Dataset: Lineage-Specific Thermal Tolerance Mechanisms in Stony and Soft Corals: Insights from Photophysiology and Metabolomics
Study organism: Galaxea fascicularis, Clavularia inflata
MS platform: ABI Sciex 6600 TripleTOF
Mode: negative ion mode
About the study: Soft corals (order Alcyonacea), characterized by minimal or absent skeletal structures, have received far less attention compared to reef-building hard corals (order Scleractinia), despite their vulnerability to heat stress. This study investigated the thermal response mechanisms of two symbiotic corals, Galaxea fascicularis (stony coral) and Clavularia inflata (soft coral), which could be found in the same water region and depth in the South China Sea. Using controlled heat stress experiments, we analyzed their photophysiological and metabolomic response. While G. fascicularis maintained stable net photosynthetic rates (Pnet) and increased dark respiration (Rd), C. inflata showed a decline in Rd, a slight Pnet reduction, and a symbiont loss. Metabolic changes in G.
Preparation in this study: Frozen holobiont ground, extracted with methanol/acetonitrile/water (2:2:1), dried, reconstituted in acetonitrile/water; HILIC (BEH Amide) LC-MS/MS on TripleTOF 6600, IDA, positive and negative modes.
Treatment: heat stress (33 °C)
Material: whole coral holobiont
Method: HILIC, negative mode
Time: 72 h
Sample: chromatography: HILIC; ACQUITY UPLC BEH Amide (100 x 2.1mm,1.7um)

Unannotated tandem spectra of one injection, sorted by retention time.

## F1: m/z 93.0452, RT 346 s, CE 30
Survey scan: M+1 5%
ProductMz: 66.0340 81.8736
rel_int: 1000 990

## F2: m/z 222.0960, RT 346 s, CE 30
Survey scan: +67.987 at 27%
ProductMz: 57.0367 58.0052 59.0150 60.9929 73.0288 87.0058 102.0325 145.0734
rel_int: 170 427 53 1000 25 46 94 24

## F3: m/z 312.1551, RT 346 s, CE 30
ProductMz: 74.0246 118.0506 153.0629
rel_int: 560 1000 119

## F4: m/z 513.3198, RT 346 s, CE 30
ProductMz: 513.3070
rel_int: 1000

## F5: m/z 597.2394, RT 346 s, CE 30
ProductMz: 597.2250 597.2457 597.2734 597.3481
rel_int: 406 1000 125 250

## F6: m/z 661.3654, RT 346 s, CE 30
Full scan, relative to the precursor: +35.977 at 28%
ProductMz: 250.0536 661.3636
rel_int: 26 1000

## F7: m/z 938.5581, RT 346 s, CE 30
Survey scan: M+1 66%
ProductMz: 938.4615 938.5654
rel_int: 10 1000

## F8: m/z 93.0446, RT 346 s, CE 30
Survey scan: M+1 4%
ProductMz: 66.0327 93.0444
rel_int: 168 1000

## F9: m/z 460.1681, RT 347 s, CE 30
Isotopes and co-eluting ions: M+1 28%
ProductMz: 118.0492 217.0136 263.9950 337.0748
rel_int: 592 802 442 1000

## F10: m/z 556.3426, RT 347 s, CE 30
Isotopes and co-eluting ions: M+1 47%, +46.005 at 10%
ProductMz: 556.2756 556.2921 556.3520
rel_int: 33 49 1000

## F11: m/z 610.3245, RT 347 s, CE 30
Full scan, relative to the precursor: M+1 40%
ProductMz: 610.3296 610.3994
rel_int: 1000 263

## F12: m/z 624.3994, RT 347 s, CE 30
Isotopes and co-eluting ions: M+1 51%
ProductMz: 624.3719 624.4124
rel_int: 113 1000

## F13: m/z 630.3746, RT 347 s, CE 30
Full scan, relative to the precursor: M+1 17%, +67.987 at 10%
ProductMz: 586.2717 586.3339 586.3583 624.4150 630.3766
rel_int: 55 303 276 171 1000

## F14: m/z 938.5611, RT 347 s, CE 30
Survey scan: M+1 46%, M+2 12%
ProductMz: 938.5654 938.5873
rel_int: 1000 210

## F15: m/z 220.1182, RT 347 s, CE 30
ProductMz: 59.0146
rel_int: 1000

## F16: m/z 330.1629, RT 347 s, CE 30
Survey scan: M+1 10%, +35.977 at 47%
ProductMz: 130.0916 138.0538 197.1260
rel_int: 1000 129 462

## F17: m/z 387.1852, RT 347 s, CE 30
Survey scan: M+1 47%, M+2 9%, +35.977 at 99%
ProductMz: 128.0347 249.0680 257.2014
rel_int: 1000 349 708

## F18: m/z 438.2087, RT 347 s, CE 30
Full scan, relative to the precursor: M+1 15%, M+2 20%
ProductMz: 127.0505 153.0778 284.1272 438.2055
rel_int: 207 182 310 1000

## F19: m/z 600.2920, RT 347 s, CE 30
ProductMz: 258.1891 556.2806 556.3417 570.3588
rel_int: 372 727 1000 737

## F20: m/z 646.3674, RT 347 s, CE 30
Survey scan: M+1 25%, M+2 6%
ProductMz: 572.3264 602.3198 602.3484 602.3656 616.3409 646.3648
rel_int: 140 96 167 167 73 1000

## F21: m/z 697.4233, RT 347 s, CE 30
ProductMz: 667.4250 679.4030 697.4197
rel_int: 29 30 1000

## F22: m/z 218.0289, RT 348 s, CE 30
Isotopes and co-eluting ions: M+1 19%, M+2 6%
ProductMz: 41.9994 59.0150 60.0185
rel_int: 1000 593 199

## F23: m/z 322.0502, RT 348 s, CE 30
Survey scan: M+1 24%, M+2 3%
ProductMz: 61.9847
rel_int: 1000

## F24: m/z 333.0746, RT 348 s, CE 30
ProductMz: 64.9538 73.0105 127.0870 128.0336 171.0775
rel_int: 119 252 498 1000 289

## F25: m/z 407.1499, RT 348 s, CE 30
ProductMz: 128.0339
rel_int: 1000

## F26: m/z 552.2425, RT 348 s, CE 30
ProductMz: 464.2191 492.2261 516.2279 552.2410
rel_int: 971 1000 384 397

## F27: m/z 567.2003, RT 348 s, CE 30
ProductMz: 149.0647 149.0792 243.0935
rel_int: 116 174 1000

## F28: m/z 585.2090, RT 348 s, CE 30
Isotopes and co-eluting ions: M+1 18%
ProductMz: 243.0856 243.1012 567.3350
rel_int: 143 1000 545

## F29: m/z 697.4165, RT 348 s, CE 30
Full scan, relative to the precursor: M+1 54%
ProductMz: 697.2867 697.3616 697.3942 697.4061 697.4219
rel_int: 38 269 58 154 1000

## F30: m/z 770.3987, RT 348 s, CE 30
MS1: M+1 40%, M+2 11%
ProductMz: 770.3470 770.4109 770.4503 770.4860
rel_int: 76 1000 76 17

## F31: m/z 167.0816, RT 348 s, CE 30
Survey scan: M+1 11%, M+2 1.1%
ProductMz: 42.0009 148.9740
rel_int: 1000 628

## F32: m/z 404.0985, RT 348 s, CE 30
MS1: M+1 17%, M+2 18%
ProductMz: 61.9894 148.9886 149.0732 167.0836 225.0014 317.0526 317.0670
rel_int: 1000 295 591 625 363 861 485

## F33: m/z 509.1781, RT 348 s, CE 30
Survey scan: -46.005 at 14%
ProductMz: 149.0731 243.0954 265.0803 265.1484 509.1851
rel_int: 530 1000 472 168 93

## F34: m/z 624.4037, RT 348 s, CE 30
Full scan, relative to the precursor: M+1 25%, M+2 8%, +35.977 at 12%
ProductMz: 421.1080
rel_int: 1000

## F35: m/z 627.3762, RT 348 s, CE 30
ProductMz: 627.3062 627.3730 627.4415
rel_int: 195 1000 73

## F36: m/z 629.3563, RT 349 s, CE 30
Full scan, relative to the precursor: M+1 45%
ProductMz: 128.0316 411.2274 567.3250 585.3366 611.3572 629.3505
rel_int: 23 166 243 667 101 1000

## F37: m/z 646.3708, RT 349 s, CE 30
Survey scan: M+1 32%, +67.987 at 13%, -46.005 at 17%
ProductMz: 572.3421 602.3229 602.3539 616.3561 646.3699
rel_int: 78 121 664 122 1000

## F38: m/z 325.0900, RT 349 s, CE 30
ProductMz: 73.0254 120.0093 149.0698 220.0507
rel_int: 525 224 1000 607

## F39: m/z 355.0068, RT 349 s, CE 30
ProductMz: 59.0122 122.9793 178.9309 182.9945
rel_int: 189 546 165 1000

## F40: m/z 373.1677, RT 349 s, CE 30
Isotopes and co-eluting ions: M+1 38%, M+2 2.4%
ProductMz: 59.0119 130.0856 137.0253 338.1204 338.1411
rel_int: 209 414 637 1000 1000
